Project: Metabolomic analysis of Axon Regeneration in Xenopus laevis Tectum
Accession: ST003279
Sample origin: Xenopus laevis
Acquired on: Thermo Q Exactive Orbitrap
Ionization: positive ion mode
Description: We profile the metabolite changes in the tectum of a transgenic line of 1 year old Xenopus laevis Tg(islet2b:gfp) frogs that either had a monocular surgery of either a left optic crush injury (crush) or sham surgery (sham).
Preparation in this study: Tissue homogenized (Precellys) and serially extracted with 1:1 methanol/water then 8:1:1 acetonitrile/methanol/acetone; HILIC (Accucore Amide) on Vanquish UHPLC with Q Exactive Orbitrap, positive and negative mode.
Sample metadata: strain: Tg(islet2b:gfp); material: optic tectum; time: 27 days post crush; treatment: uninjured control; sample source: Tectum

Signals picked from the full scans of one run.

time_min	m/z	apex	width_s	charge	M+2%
14.06	226.9510	1.8e5	3	-	-
14.08	111.0918	1.9e6	3	1	-
14.08	256.2993	1.8e6	3	1	-
14.08	75.1004	1.6e6	3	-	-
14.08	324.1505	1.5e6	3	1	-
14.08	87.1002	1.4e6	3	-	-
14.08	203.1751	1.3e6	3	-	-
14.08	132.1018	1.3e6	3	1	-
14.08	296.2942	1.2e6	3	-	-
14.08	100.1124	1.1e6	3	-	-
14.08	103.0950	1.0e6	3	-	-
14.08	125.1073	9.6e5	3	-	-
14.08	353.1446	9.5e5	3	1	-
14.08	95.0607	8.8e5	3	-	-
14.08	263.0884	8.6e5	3	1	-
14.08	118.1227	8.6e5	3	-	-
14.08	360.3616	8.0e5	3	1	-
14.08	312.2890	7.8e5	3	-	-
14.08	116.1071	6.9e5	3	-	-
14.08	130.1590	6.4e5	3	-	-
14.08	139.1228	6.3e5	3	-	-
14.08	153.1384	6.1e5	3	-	-
14.08	81.0452	6.1e5	3	-	-
14.08	126.1277	6.1e5	3	-	-
14.08	346.3096	5.6e5	3	1	-
14.08	215.1250	5.4e5	3	-	-
14.08	97.0764	5.3e5	3	-	-
14.08	270.2786	5.0e5	3	-	-
14.08	553.3126	4.9e5	3	-	-
14.08	119.1180	4.9e5	3	-	-
14.08	193.1333	4.7e5	3	1	-
14.08	277.1135	4.6e5	3	-	-
14.08	532.3832	4.6e5	3	-	-
14.08	123.0791	4.4e5	3	-	-
14.08	597.3387	4.3e5	3	1	-
14.08	620.4357	4.3e5	3	1	-
14.08	318.2785	4.1e5	3	-	-
14.08	314.3046	4.1e5	5	-	-
14.08	641.3650	4.1e5	3	1	-
14.08	280.2993	4.0e5	3	1	-
14.08	337.1456	3.8e5	3	-	-
14.08	101.1077	3.8e5	4	-	-
14.08	118.0863	3.8e5	3	-	-
14.08	240.1800	3.8e5	3	1	-
14.08	94.0655	3.7e5	3	-	-
14.08	576.4094	3.7e5	3	-	-
14.08	141.1384	3.7e5	3	-	-
14.08	114.1279	3.7e5	3	-	-
14.08	155.1442	3.6e5	3	-	-
14.08	318.2915	3.3e5	3	-	-
14.08	685.3910	3.3e5	3	-	-
14.08	302.2836	3.2e5	3	-	-
14.08	664.4617	3.2e5	3	-	-
14.08	330.3148	3.1e5	4	-	-
14.08	108.0809	3.1e5	3	-	-
14.08	158.1537	3.0e5	3	-	-
14.08	296.2425	2.9e5	3	1	-
14.08	108.0577	2.9e5	3	-	-
14.08	200.2005	2.8e5	3	-	-
14.08	205.1907	2.8e5	4	-	-
14.08	308.2424	2.7e5	3	-	-
14.08	331.2083	2.6e5	3	-	-
14.08	488.3572	2.6e5	3	-	-
14.08	144.1381	2.6e5	3	-	-
14.08	294.2785	2.6e5	3	-	-
14.08	365.1565	2.6e5	3	-	-
14.08	348.3253	2.6e5	5	-	-
14.08	493.3126	2.6e5	3	-	-
14.08	172.1693	2.5e5	5	1	-
14.08	321.1303	2.4e5	3	-	-
14.08	254.2837	2.4e5	3	-	-
14.08	81.9883	2.4e5	3	-	-
14.08	509.2864	2.4e5	3	1	-
14.08	344.2272	2.3e5	5	-	-
14.08	186.1850	2.2e5	3	-	-
14.08	277.1043	2.2e5	3	-	-
14.08	121.0163	2.1e5	5	-	-
14.08	349.1825	2.1e5	5	-	-
14.08	268.2112	2.1e5	3	-	-
14.08	117.1023	2.1e5	3	-	-
14.08	87.0921	2.0e5	4	-	-
14.08	708.4880	2.0e5	3	-	-
14.08	116.1435	2.0e5	3	-	-
14.08	336.2737	2.0e5	3	-	-
14.08	212.1489	2.0e5	3	-	-
14.08	371.0916	1.9e5	3	1	-
14.08	272.2942	1.9e5	3	-	-
14.08	310.2732	1.9e5	3	-	-
14.08	160.1330	1.9e5	5	-	-
14.08	122.0965	1.8e5	3	-	-
14.08	537.3387	1.8e5	3	-	-
14.08	388.2532	1.8e5	3	-	-
14.08	453.2087	1.7e5	3	-	-
14.16	103.0950	2.1e6	4	-	-
14.16	95.0608	2.1e6	4	-	-
14.16	203.1751	2.0e6	4	-	-
14.16	118.1227	1.9e6	4	-	-
14.16	296.2942	1.7e6	4	1	-
14.16	79.9902	1.5e6	4	-	-
14.16	116.1071	1.5e6	4	-	-
14.16	130.1589	1.4e6	4	-	-
14.16	144.9819	1.4e6	4	-	-
14.16	263.0884	1.4e6	4	-	-
14.16	97.0764	1.3e6	4	-	-
14.16	153.1384	1.3e6	4	-	-
14.16	353.1446	1.3e6	4	1	-
14.16	360.3616	1.2e6	4	1	-
14.16	139.1228	1.2e6	4	-	-
14.16	126.1277	1.1e6	4	-	-
14.16	89.1159	1.1e6	4	-	-
14.16	312.2889	1.0e6	4	-	-
14.16	346.3097	1.0e6	4	-	-
14.16	123.0791	9.6e5	4	-	-
14.16	119.1180	9.2e5	4	-	-
14.16	94.0655	8.7e5	4	-	-
14.16	196.2057	8.6e5	4	1	-
14.16	597.3388	7.9e5	4	-	-
14.16	305.1564	7.8e5	7	-	-
14.16	114.1278	7.7e5	4	-	-
14.16	277.1135	7.7e5	4	-	-
14.16	101.1077	7.6e5	5	-	-
14.16	114.1108	7.1e5	4	-	-
14.16	141.1384	6.9e5	4	-	-
14.16	553.3126	6.8e5	4	-	-
14.16	270.2786	6.8e5	4	-	-
14.16	280.2993	6.6e5	4	-	-
14.16	155.1442	6.2e5	4	-	-
14.16	108.0810	5.9e5	5	-	-
14.16	318.2785	5.6e5	4	-	-
14.16	641.3650	5.6e5	4	-	-
14.16	74.0719	5.3e5	5	-	-
14.16	685.3912	5.1e5	4	-	-
14.16	308.2424	5.1e5	7	-	-
14.16	182.1901	5.1e5	4	-	-
14.16	158.1537	5.1e5	7	-	-
14.16	106.1114	5.0e5	5	-	-
14.16	146.9801	4.8e5	3	-	-
14.16	108.0577	4.8e5	5	-	-
14.16	302.2836	4.3e5	4	-	-
14.16	116.1435	4.2e5	4	-	-
14.16	90.0918	4.2e5	4	-	-
14.16	74.0967	4.1e5	10	-	-
14.16	254.2837	4.1e5	4	-	-
14.16	144.1381	3.9e5	4	-	-
14.16	509.2866	3.9e5	7	-	-
14.16	88.0762	3.8e5	4	-	-
14.16	127.1229	3.8e5	4	-	-
14.16	205.1907	3.8e5	7	-	-
14.16	488.3571	3.6e5	7	-	-
14.16	186.1849	3.6e5	4	-	-
14.16	344.2273	3.5e5	4	-	-
14.16	537.3387	3.5e5	7	-	-
14.16	279.0833	3.5e5	4	-	-
14.16	112.0952	3.3e5	4	-	-
14.16	342.3359	3.2e5	5	-	-
14.16	122.0965	3.2e5	4	-	-
14.16	453.2087	3.1e5	7	-	-
14.16	212.1488	3.0e5	7	-	-
14.16	150.1276	3.0e5	5	-	-
14.16	200.2005	3.0e5	8	-	-
14.16	228.2682	2.9e5	4	-	-
14.16	371.0914	2.9e5	4	-	-
14.16	214.2162	2.7e5	4	-	-
14.16	228.2318	2.6e5	5	-	-
14.16	106.1140	2.5e5	6	-	-
14.16	320.2941	2.5e5	4	-	-
14.16	233.2008	2.4e5	9	-	-
14.16	270.3149	2.4e5	5	-	-
14.16	577.4128	2.4e5	5	-	-
14.16	272.2941	2.4e5	4	-	-
14.16	106.0865	2.3e5	4	-	-
14.16	106.0653	2.2e5	5	-	-
14.16	328.3202	2.2e5	8	-	-
14.16	326.3774	2.2e5	6	-	-
14.16	169.1697	2.2e5	7	-	-
14.16	374.3409	2.1e5	8	-	-
14.16	621.4388	2.1e5	8	-	-
14.16	444.3309	2.0e5	9	-	-
14.16	129.1385	2.0e5	5	-	-
14.16	368.4242	1.9e5	7	-	-
14.16	533.3866	1.9e5	9	-	-
14.16	268.2630	1.9e5	8	-	-
14.16	109.0762	1.8e5	7	-	-
14.21	111.0918	2.0e6	4	-	-
14.21	217.1042	1.3e6	3	-	-
14.21	313.1977	8.6e5	4	1	-
14.21	215.1250	8.3e5	4	-	-
14.21	337.1455	6.8e5	4	-	-
14.21	532.3833	6.1e5	7	-	-
14.21	576.4094	6.0e5	7	-	-
14.21	261.1303	6.0e5	3	-	-
14.21	240.1800	5.8e5	7	-	-
14.21	620.4356	5.7e5	7	-	-
14.21	255.1561	5.4e5	3	-	-
14.21	286.3372	5.1e5	7	-	-
14.21	193.1332	4.9e5	3	-	-
14.21	314.3046	4.6e5	7	-	-
14.21	118.0863	4.2e5	3	-	-
14.21	331.2083	4.1e5	4	-	-
14.21	296.2425	4.1e5	4	-	-
